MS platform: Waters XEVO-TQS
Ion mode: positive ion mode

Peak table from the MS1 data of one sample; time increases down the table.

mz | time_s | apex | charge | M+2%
198.999 | 274 | 3.4e6 | - | -
179.148 | 274 | 3.2e6 | - | -
283.075 | 274 | 2.6e6 | - | -
295.241 | 274 | 2.5e6 | - | -
293.576 | 274 | 2.3e6 | - | -
282.947 | 274 | 2.1e6 | - | -
170.631 | 276 | 4.4e6 | - | -
194.709 | 276 | 3.1e6 | - | -
101.021 | 276 | 2.9e6 | - | -
194.645 | 276 | 2.8e6 | - | -
148.666 | 276 | 2.7e6 | - | -
453.260 | 276 | 2.7e6 | - | -
281.154 | 276 | 2.5e6 | - | -
158.080 | 276 | 2.1e6 | - | -
158.016 | 276 | 2.1e6 | - | -
381.039 | 278 | 4.7e6 | - | -
69.192 | 278 | 3.7e6 | - | -
234.987 | 278 | 3.5e6 | - | -
113.765 | 278 | 3.4e6 | - | -
223.845 | 278 | 3.1e6 | - | -
283.139 | 278 | 2.9e6 | - | -
371.435 | 278 | 2.9e6 | - | -
129.263 | 278 | 2.6e6 | - | -
453.068 | 278 | 2.6e6 | - | -
295.305 | 278 | 2.5e6 | - | -
380.719 | 278 | 2.4e6 | - | -
381.295 | 280 | 7.7e6 | - | -
381.359 | 280 | 5.5e6 | - | -
381.231 | 280 | 5.3e6 | - | -
380.975 | 280 | 4.2e6 | - | -
380.847 | 280 | 4.2e6 | - | -
381.487 | 280 | 4.1e6 | - | -
178.508 | 280 | 3.9e6 | - | -
381.616 | 280 | 3.9e6 | - | -
198.743 | 280 | 3.1e6 | - | -
200.344 | 280 | 2.3e6 | - | -
280.770 | 280 | 2.0e6 | - | -
381.552 | 282 | 6.0e6 | - | -
380.911 | 282 | 5.0e6 | - | -
381.103 | 282 | 4.6e6 | - | -
117.928 | 282 | 3.3e6 | - | -
195.349 | 282 | 3.1e6 | - | -
68.808 | 282 | 2.9e6 | - | -
239.277 | 282 | 2.7e6 | - | -
251.187 | 282 | 2.5e6 | - | -
223.012 | 282 | 2.5e6 | - | -
222.308 | 284 | 4.8e6 | - | -
173.193 | 284 | 2.5e6 | - | -
161.346 | 287 | 5.2e6 | - | -
161.410 | 287 | 3.7e6 | - | -
148.859 | 287 | 3.4e6 | - | -
160.577 | 287 | 3.3e6 | - | -
179.020 | 287 | 3.1e6 | - | -
283.203 | 287 | 2.7e6 | - | -
157.824 | 287 | 2.1e6 | - | -
371.179 | 289 | 3.9e6 | - | -
370.923 | 289 | 3.6e6 | - | -
178.700 | 289 | 3.4e6 | - | -
371.243 | 289 | 3.4e6 | - | -
283.267 | 289 | 3.0e6 | - | -
281.026 | 289 | 2.6e6 | - | -
338.525 | 289 | 2.6e6 | - | -
392.948 | 289 | 2.4e6 | - | -
371.691 | 289 | 2.3e6 | - | -
338.013 | 289 | 2.0e6 | - | -
311.248 | 291 | 4.5e6 | - | -
177.547 | 291 | 4.4e6 | - | -
117.992 | 291 | 4.2e6 | - | -
69.064 | 291 | 4.0e6 | - | -
280.706 | 291 | 3.5e6 | - | -
310.864 | 291 | 3.2e6 | - | -
144.376 | 291 | 3.0e6 | - | -
370.987 | 291 | 2.7e6 | - | -
236.972 | 291 | 2.6e6 | - | -
338.397 | 291 | 2.2e6 | - | -
236.651 | 293 | 3.2e6 | - | -
371.499 | 293 | 3.2e6 | - | -
281.282 | 293 | 2.8e6 | - | -
370.859 | 293 | 2.7e6 | - | -
239.341 | 293 | 2.7e6 | - | -
176.779 | 293 | 2.6e6 | - | -
195.413 | 293 | 2.5e6 | - | -
453.388 | 293 | 2.2e6 | - | -
216.929 | 295 | 4.5e6 | - | -
148.923 | 295 | 3.1e6 | - | -
293.512 | 295 | 3.0e6 | - | -
282.178 | 295 | 2.9e6 | - | -
283.395 | 295 | 2.7e6 | - | -
281.154 | 295 | 2.6e6 | - | -
178.252 | 297 | 9.3e6 | - | -
217.313 | 297 | 4.6e6 | - | -
149.307 | 297 | 2.9e6 | - | -
179.917 | 297 | 2.6e6 | - | -
150.267 | 299 | 4.0e6 | - | -
251.059 | 299 | 3.9e6 | - | -
160.642 | 299 | 3.5e6 | - | -
381.295 | 299 | 3.5e6 | - | -
280.770 | 299 | 3.4e6 | - | -
310.992 | 299 | 3.3e6 | - | -
266.939 | 299 | 2.9e6 | - | -
180.365 | 299 | 2.7e6 | - | -
279.745 | 301 | 1.1e7 | - | -
149.691 | 301 | 3.6e6 | - | -
226.662 | 301 | 3.0e6 | - | -
280.129 | 303 | 1.2e7 | - | -
182.478 | 303 | 4.3e6 | - | -
180.109 | 303 | 3.5e6 | - | -
178.636 | 303 | 3.1e6 | - | -
282.819 | 303 | 3.0e6 | - | -
181.582 | 303 | 2.8e6 | - | -
393.268 | 303 | 2.7e6 | - | -
177.355 | 303 | 2.6e6 | - | -
178.956 | 303 | 2.6e6 | - | -
177.291 | 303 | 2.6e6 | - | -
146.361 | 303 | 2.5e6 | - | -
178.060 | 305 | 9.7e6 | - | -
178.316 | 305 | 9.6e6 | - | -
267.003 | 305 | 3.8e6 | - | -
179.212 | 305 | 3.8e6 | - | -
74.379 | 305 | 3.8e6 | - | -
284.804 | 305 | 3.6e6 | - | -
216.865 | 305 | 3.4e6 | - | -
180.045 | 305 | 3.1e6 | - | -
392.884 | 305 | 3.0e6 | - | -
179.020 | 305 | 2.9e6 | - | -
180.173 | 305 | 2.8e6 | - | -
337.180 | 305 | 2.6e6 | - | -
280.962 | 305 | 2.3e6 | - | -
464.080 | 307 | 1.1e7 | - | -
464.145 | 307 | 7.6e6 | - | -
464.209 | 307 | 7.6e6 | - | -
464.016 | 307 | 7.2e6 | - | -
463.888 | 307 | 5.7e6 | - | -
464.593 | 307 | 5.2e6 | - | -
464.721 | 307 | 4.9e6 | - | -
195.157 | 307 | 4.5e6 | - | -
380.783 | 307 | 4.1e6 | - | -
199.319 | 307 | 3.5e6 | - | -
149.051 | 307 | 3.4e6 | - | -
464.849 | 307 | 3.4e6 | - | -
194.709 | 307 | 3.1e6 | - | -
338.205 | 307 | 3.0e6 | - | -
237.292 | 307 | 2.9e6 | - | -
198.807 | 307 | 2.8e6 | - | -
157.696 | 307 | 2.6e6 | - | -
297.226 | 307 | 2.4e6 | - | -
128.942 | 309 | 4.2e6 | - | -
234.282 | 309 | 4.0e6 | - | -
237.100 | 309 | 3.8e6 | - | -
239.021 | 309 | 3.3e6 | - | -
69.256 | 309 | 3.2e6 | - | -
68.680 | 309 | 2.8e6 | - | -
283.139 | 309 | 2.7e6 | - | -
508.321 | 311 | 2.1e7 | - | -
508.001 | 311 | 2.1e7 | - | -
508.385 | 311 | 1.7e7 | - | -
508.257 | 311 | 1.6e7 | - | -
507.809 | 311 | 1.5e7 | - | -
507.873 | 311 | 1.4e7 | - | -
509.153 | 311 | 1.1e7 | - | -
508.641 | 311 | 1.1e7 | - | -
508.769 | 311 | 9.8e6 | - | -
508.833 | 311 | 9.0e6 | - | -
509.409 | 311 | 8.4e6 | - | -
509.217 | 311 | 7.8e6 | - | -
194.261 | 311 | 5.7e6 | - | -
179.340 | 311 | 4.6e6 | - | -
88.341 | 311 | 3.9e6 | - | -
144.376 | 311 | 3.5e6 | - | -
552.880 | 313 | 1.2e7 | - | -
553.329 | 313 | 1.1e7 | - | -
553.265 | 313 | 1.0e7 | - | -
553.393 | 313 | 1.0e7 | - | -
553.137 | 313 | 8.9e6 | - | -
236.459 | 313 | 8.3e6 | - | -
553.649 | 313 | 6.8e6 | - | -
194.005 | 313 | 5.8e6 | - | -
236.587 | 313 | 5.0e6 | - | -
294.921 | 313 | 4.9e6 | - | -
280.514 | 313 | 4.8e6 | - | -
295.177 | 313 | 4.8e6 | - | -
381.167 | 313 | 4.0e6 | - | -
236.716 | 313 | 3.7e6 | - | -
118.248 | 313 | 3.4e6 | - | -
113.957 | 313 | 3.4e6 | - | -
129.007 | 313 | 3.3e6 | - | -
552.304 | 315 | 1.9e7 | - | -
551.984 | 315 | 1.8e7 | - | -
551.920 | 315 | 1.8e7 | - | -
552.240 | 315 | 1.8e7 | - | -
552.112 | 315 | 1.7e7 | - | -
552.560 | 315 | 1.2e7 | - | -
552.624 | 315 | 1.1e7 | - | -
236.331 | 315 | 1.1e7 | - | -
552.688 | 315 | 9.8e6 | - | -
552.816 | 315 | 9.5e6 | - | -
551.728 | 315 | 8.4e6 | - | -
553.072 | 315 | 8.1e6 | - | -
236.395 | 315 | 7.8e6 | - | -
553.585 | 315 | 7.4e6 | - | -
